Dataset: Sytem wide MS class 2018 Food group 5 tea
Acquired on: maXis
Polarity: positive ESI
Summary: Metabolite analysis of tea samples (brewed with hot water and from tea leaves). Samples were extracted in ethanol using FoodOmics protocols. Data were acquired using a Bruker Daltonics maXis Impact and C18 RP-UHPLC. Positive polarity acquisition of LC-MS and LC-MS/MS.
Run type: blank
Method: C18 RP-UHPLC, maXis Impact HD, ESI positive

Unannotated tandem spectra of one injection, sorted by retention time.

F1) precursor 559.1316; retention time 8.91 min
MAJOR [> 10 %]:
559.131
MINOR [≤ 10 %]:
559.416

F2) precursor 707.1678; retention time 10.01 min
MAJOR [> 10 %]:
707.170
MINOR [≤ 10 %]:
295.893

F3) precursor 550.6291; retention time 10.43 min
MAJOR [> 10 %]:
550.630
MINOR [≤ 10 %]:
158.966, 284.817

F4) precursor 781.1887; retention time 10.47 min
MAJOR [> 10 %]:
781.188

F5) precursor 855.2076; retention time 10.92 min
MAJOR [> 10 %]:
855.202

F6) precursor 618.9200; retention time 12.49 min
MAJOR [> 10 %]:
152.963, 195.974, 317.880, 331.947, 455.989, 475.989, 477.989, 540.005, 558.021, 615.582, 616.580

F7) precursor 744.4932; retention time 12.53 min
MAJOR [> 10 %]:
744.492
MINOR [≤ 10 %]:
317.874, 729.150, 729.819, 742.499

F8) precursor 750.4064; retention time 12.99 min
MAJOR [> 10 %]:
709.379, 710.384, 711.381, 712.387
MINOR [≤ 10 %]:
216.926, 317.883, 713.386, 747.585

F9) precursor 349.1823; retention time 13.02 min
MAJOR [> 10 %]:
347.169, 349.183

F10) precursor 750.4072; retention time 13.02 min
MAJOR [> 10 %]:
709.379, 710.387, 711.382, 712.388
MINOR [≤ 10 %]:
317.878, 541.940, 713.391
